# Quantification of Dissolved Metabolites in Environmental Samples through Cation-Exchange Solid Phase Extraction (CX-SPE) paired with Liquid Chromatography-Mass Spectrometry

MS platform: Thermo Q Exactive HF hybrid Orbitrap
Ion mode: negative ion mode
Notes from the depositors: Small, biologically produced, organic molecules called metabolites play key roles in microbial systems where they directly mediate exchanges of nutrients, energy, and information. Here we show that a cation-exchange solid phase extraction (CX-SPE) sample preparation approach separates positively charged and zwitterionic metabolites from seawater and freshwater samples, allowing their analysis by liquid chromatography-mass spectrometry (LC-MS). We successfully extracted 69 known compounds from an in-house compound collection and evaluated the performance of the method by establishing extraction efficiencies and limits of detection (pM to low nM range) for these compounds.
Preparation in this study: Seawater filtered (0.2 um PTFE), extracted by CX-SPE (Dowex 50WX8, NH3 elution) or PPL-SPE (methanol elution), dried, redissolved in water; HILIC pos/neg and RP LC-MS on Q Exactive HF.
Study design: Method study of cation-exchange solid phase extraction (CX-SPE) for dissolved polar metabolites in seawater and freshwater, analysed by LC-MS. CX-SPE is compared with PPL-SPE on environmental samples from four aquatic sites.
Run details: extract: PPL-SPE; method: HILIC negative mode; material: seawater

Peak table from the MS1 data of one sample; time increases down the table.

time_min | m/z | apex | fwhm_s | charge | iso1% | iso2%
7.15 | 112.014 | 4.1e4 | 18 | - | - | -
7.15 | 259.083 | 3.9e4 | 21 | - | - | -
7.16 | 170.101 | 6.3e4 | 18 | - | - | -
7.16 | 94.997 | 4.7e4 | 12 | - | - | -
7.20 | 93.034 | 1.8e5 | 205 | - | - | -
7.20 | 61.036 | 6.6e4 | 67 | - | - | -
7.20 | 78.973 | 6.1e4 | 25 | - | - | -
7.20 | 126.030 | 4.5e4 | 39 | - | - | -
7.20 | 227.433 | 4.1e4 | 18 | - | - | -
7.20 | 198.954 | 3.7e4 | 10 | - | - | -
7.21 | 419.187 | 3.9e4 | 42 | - | - | -
7.23 | 93.008 | 1.9e5 | 9 | - | - | -
7.23 | 69.008 | 1.4e5 | 5 | - | - | -
7.23 | 76.003 | 1.0e5 | 4 | - | - | -
7.23 | 107.037 | 9.2e4 | 10 | - | - | -
7.23 | 120.019 | 8.3e4 | 5 | - | - | -
7.23 | 146.054 | 6.0e4 | 17 | - | - | -
7.23 | 93.019 | 5.2e4 | 12 | - | - | -
7.23 | 193.050 | 4.4e4 | 16 | - | - | -
7.23 | 116.959 | 4.3e4 | 66 | - | - | -
7.23 | 97.003 | 4.1e4 | 7 | - | - | -
7.25 | 167.053 | 1.2e5 | 20 | - | - | -
7.25 | 84.044 | 5.0e4 | 69 | - | - | -
7.25 | 196.074 | 4.7e4 | 64 | - | - | -
7.25 | 134.046 | 4.2e4 | 43 | - | - | -
7.26 | 211.279 | 5.2e4 | 22 | - | - | -
7.26 | 116.034 | 4.6e4 | 35 | - | - | -
7.28 | 257.240 | 3.8e4 | 9 | - | - | -
7.29 | 228.070 | 3.7e4 | 8 | - | - | -
7.31 | 61.027 | 7.0e4 | 12 | - | - | -
7.31 | 136.936 | 4.7e4 | 60 | - | - | -
7.32 | 131.083 | 2.2e5 | 19 | - | - | -
7.32 | 339.905 | 8.1e4 | 43 | - | - | -
7.32 | 329.125 | 3.8e4 | 6 | - | - | -
7.34 | 136.991 | 6.8e4 | 94 | - | - | -
7.34 | 91.039 | 4.8e4 | 11 | - | - | -
7.36 | 194.940 | 7.1e4 | 77 | - | - | -
7.36 | 158.126 | 4.5e4 | 13 | - | - | -
7.37 | 379.140 | 6.5e4 | 17 | - | - | -
7.39 | 271.083 | 4.4e4 | 32 | - | - | -
7.39 | 348.870 | 4.2e4 | 23 | - | - | -
7.39 | 234.922 | 3.9e4 | 7 | - | - | -
7.39 | 239.093 | 3.7e4 | 42 | - | - | -
7.40 | 167.053 | 1.3e5 | 12 | - | - | -
7.40 | 61.017 | 1.2e5 | 11 | - | - | -
7.40 | 212.132 | 6.4e4 | 109 | - | - | -
7.42 | 137.024 | 6.9e4 | 14 | - | - | -
7.43 | 94.029 | 2.8e5 | 4 | - | - | -
7.43 | 151.051 | 2.8e5 | 4 | - | - | -
7.43 | 127.050 | 2.8e5 | 4 | - | - | -
7.43 | 215.093 | 2.8e5 | 4 | - | - | -
7.43 | 142.040 | 2.6e5 | 5 | - | - | -
7.43 | 191.057 | 2.6e5 | 4 | - | - | -
7.43 | 155.036 | 2.5e5 | 6 | - | - | -
7.43 | 113.035 | 2.5e5 | 4 | - | - | -
7.43 | 98.035 | 2.5e5 | 4 | - | - | -
7.43 | 217.073 | 2.5e5 | 5 | - | - | -
7.43 | 79.956 | 2.5e5 | 132 | - | - | -
7.43 | 244.120 | 2.5e5 | 6 | - | - | -
7.43 | 224.094 | 2.4e5 | 4 | - | - | -
7.43 | 197.083 | 2.4e5 | 5 | - | - | -
7.43 | 117.045 | 2.4e5 | 6 | - | - | -
7.43 | 148.952 | 2.4e5 | 486 | - | - | -
7.43 | 140.046 | 2.3e5 | 5 | - | - | -
7.43 | 176.058 | 2.3e5 | 4 | - | - | -
7.43 | 182.047 | 2.3e5 | 6 | - | - | -
7.43 | 170.046 | 2.2e5 | 9 | - | - | -
7.43 | 218.068 | 2.2e5 | 6 | - | - | -
7.43 | 267.101 | 2.2e5 | 5 | - | - | -
7.43 | 187.098 | 2.2e5 | 4 | - | - | -
7.43 | 185.046 | 2.2e5 | 4 | - | - | -
7.43 | 226.109 | 2.1e5 | 4 | - | - | -
7.43 | 69.008 | 2.1e5 | 5 | - | - | -
7.43 | 123.019 | 2.1e5 | 4 | - | - | -
7.43 | 110.024 | 2.0e5 | 4 | - | - | -
7.43 | 249.970 | 1.9e5 | 53 | - | - | -
7.43 | 115.029 | 1.9e5 | 5 | - | - | -
7.43 | 244.084 | 1.9e5 | 7 | - | - | -
7.43 | 240.089 | 1.9e5 | 7 | - | - | -
7.43 | 95.060 | 1.9e5 | 4 | - | - | -
7.43 | 232.084 | 1.9e5 | 5 | - | - | -
7.43 | 119.035 | 1.9e5 | 4 | - | - | -
7.43 | 203.057 | 1.8e5 | 5 | - | - | -
7.43 | 72.992 | 1.8e5 | 30 | - | - | -
7.43 | 138.030 | 1.7e5 | 5 | - | - | -
7.43 | 99.055 | 1.7e5 | 4 | - | - | -
7.43 | 87.008 | 1.6e5 | 48 | - | - | -
7.43 | 93.045 | 1.6e5 | 7 | - | - | -
7.43 | 115.050 | 1.6e5 | 5 | - | - | -
7.43 | 102.055 | 1.5e5 | 207 | - | - | -
7.43 | 93.019 | 1.4e5 | 8 | - | - | -
7.43 | 88.003 | 1.4e5 | 6 | - | - | -
7.43 | 231.088 | 1.3e5 | 4 | - | - | -
7.43 | 199.098 | 1.3e5 | 6 | - | - | -
7.43 | 96.008 | 1.3e5 | 7 | - | - | -
7.43 | 229.073 | 1.2e5 | 6 | - | - | -
7.43 | 230.069 | 1.2e5 | 6 | - | - | -
7.43 | 125.071 | 1.2e5 | 6 | - | - | -
7.43 | 79.029 | 1.2e5 | 6 | - | - | -
7.43 | 248.055 | 1.2e5 | 246 | - | - | -
7.43 | 215.068 | 1.1e5 | 6 | - | - | -
7.43 | 155.046 | 1.0e5 | 6 | - | - | -
7.43 | 254.105 | 1.0e5 | 8 | - | - | -
7.43 | 215.056 | 9.5e4 | 9 | - | - | -
7.43 | 87.019 | 9.2e4 | 5 | - | - | -
7.43 | 235.073 | 8.7e4 | 5 | - | - | -
7.43 | 283.095 | 8.7e4 | 6 | - | - | -
7.43 | 178.054 | 8.7e4 | 5 | - | - | -
7.43 | 96.044 | 7.6e4 | 5 | - | - | -
7.43 | 165.041 | 7.1e4 | 5 | - | - | -
7.43 | 351.145 | 6.9e4 | 4 | - | - | -
7.48 | 118.050 | 4.6e4 | 43 | - | - | -
7.49 | 167.836 | 4.1e4 | 27 | - | - | -
7.54 | 169.052 | 5.7e4 | 6 | - | - | -
7.54 | 94.962 | 5.5e4 | 29 | - | - | -
7.54 | 61.010 | 4.1e4 | 12 | - | - | -
7.54 | 190.056 | 4.1e4 | 24 | - | - | -
7.56 | 179.057 | 2.9e5 | 4 | - | - | -
7.56 | 200.094 | 2.6e5 | 4 | - | - | -
7.56 | 108.019 | 2.5e5 | 4 | - | - | -
7.56 | 202.073 | 2.4e5 | 4 | - | - | -
7.56 | 134.072 | 2.1e5 | 4 | - | - | -
7.56 | 225.089 | 1.8e5 | 5 | - | - | -
7.56 | 160.062 | 1.6e5 | 5 | - | - | -
7.56 | 161.046 | 1.4e5 | 4 | - | - | -
7.56 | 216.089 | 1.4e5 | 4 | - | - | -
7.56 | 108.039 | 1.2e5 | 4 | - | - | -
7.56 | 94.040 | 1.2e5 | 7 | - | - | -
7.56 | 164.046 | 1.1e5 | 5 | - | - | -
7.56 | 381.120 | 5.2e4 | 45 | - | - | -
7.56 | 211.062 | 4.8e4 | 80 | - | - | -
7.56 | 206.068 | 4.8e4 | 14 | - | - | -
7.56 | 212.019 | 4.7e4 | 12 | - | - | -
7.56 | 113.023 | 4.7e4 | 32 | - | - | -
7.56 | 310.130 | 4.7e4 | 39 | - | - | -
7.57 | 325.094 | 3.7e4 | 44 | - | - | -
7.59 | 178.997 | 5.9e4 | 14 | - | - | -
7.59 | 197.063 | 4.8e4 | 18 | - | - | -
7.60 | 94.997 | 6.1e4 | 71 | - | - | -
7.60 | 125.899 | 4.6e4 | 14 | - | - | -
7.60 | 166.093 | 4.1e4 | 128 | - | - | -
7.60 | 196.056 | 3.8e4 | 12 | - | - | -
7.63 | 108.995 | 4.6e4 | 55 | - | - | -
7.65 | 201.113 | 7.7e4 | 17 | - | - | -
7.66 | 167.053 | 1.2e5 | 10 | - | - | -
7.66 | 139.975 | 3.9e4 | 80 | - | - | -
7.68 | 135.067 | 2.3e5 | 6 | - | - | -
7.68 | 179.057 | 1.9e5 | 4 | - | - | -
7.68 | 202.073 | 1.7e5 | 7 | - | - | -
7.68 | 200.094 | 1.7e5 | 6 | - | - | -
7.68 | 160.051 | 9.5e4 | 7 | - | - | -
7.68 | 193.073 | 9.2e4 | 7 | - | - | -
7.68 | 219.088 | 6.5e4 | 8 | - | - | -
7.68 | 169.053 | 6.2e4 | 24 | - | - | -
7.68 | 229.084 | 5.7e4 | 5 | - | - | -
7.68 | 232.084 | 5.0e4 | 7 | - | - | -
7.68 | 227.435 | 4.9e4 | 33 | - | - | -
7.68 | 397.151 | 4.8e4 | 15 | - | - | -
7.68 | 195.067 | 4.8e4 | 23 | - | - | -
7.68 | 132.020 | 4.3e4 | 7 | - | - | -
7.68 | 245.067 | 4.0e4 | 33 | - | - | -
7.68 | 221.067 | 3.9e4 | 10 | - | - | -
7.69 | 233.067 | 4.6e4 | 26 | - | - | -
7.69 | 258.922 | 4.4e4 | 31 | - | - | -
7.69 | 187.073 | 3.9e4 | 8 | - | - | -
7.71 | 188.939 | 6.5e4 | 110 | - | - | -
7.71 | 366.036 | 4.5e4 | 65 | - | - | -
7.71 | 329.125 | 3.9e4 | 40 | - | - | -
7.71 | 172.051 | 3.8e4 | 13 | - | - | -
7.73 | 90.009 | 1.9e5 | 7 | - | - | -
7.73 | 93.008 | 1.6e5 | 7 | - | - | -
7.73 | 61.003 | 9.6e4 | 8 | - | - | -
7.73 | 79.029 | 6.7e4 | 15 | - | - | -
7.73 | 76.987 | 5.2e4 | 12 | - | - | -
7.73 | 235.073 | 4.3e4 | 23 | - | - | -
7.74 | 313.130 | 3.9e4 | 40 | - | - | -
7.74 | 228.070 | 3.7e4 | 46 | - | - | -
7.76 | 134.864 | 6.8e4 | 13 | - | - | -
7.76 | 259.083 | 4.6e4 | 22 | - | - | -
7.76 | 136.862 | 4.2e4 | 5 | - | - | -
7.79 | 167.053 | 1.4e5 | 35 | - | - | -
7.79 | 61.027 | 7.5e4 | 27 | - | - | -
7.81 | 250.037 | 1.9e5 | 217 | - | - | -
7.81 | 94.962 | 5.8e4 | 61 | - | - | -
7.81 | 207.050 | 5.4e4 | 93 | - | - | -
7.81 | 312.173 | 3.7e4 | 10 | - | - | -
7.84 | 312.012 | 7.1e4 | 68 | - | - | -
7.84 | 185.105 | 5.7e4 | 10 | - | - | -
7.84 | 228.932 | 3.6e4 | 45 | - | - | -
7.85 | 371.220 | 1.3e5 | 7 | - | - | -
7.85 | 346.872 | 6.8e4 | 47 | - | - | -
7.85 | 560.877 | 4.7e4 | 44 | - | - | -
7.85 | 281.104 | 4.5e4 | 7 | - | - | -
7.85 | 395.135 | 4.5e4 | 16 | - | - | -
7.87 | 135.067 | 2.7e5 | 4 | - | - | -
7.87 | 146.072 | 2.6e5 | 4 | - | - | -
7.87 | 198.078 | 2.6e5 | 4 | - | - | -
7.87 | 119.024 | 2.4e5 | 5 | - | - | -
7.87 | 172.062 | 2.3e5 | 4 | - | - | -
7.87 | 202.073 | 2.1e5 | 5 | - | - | -
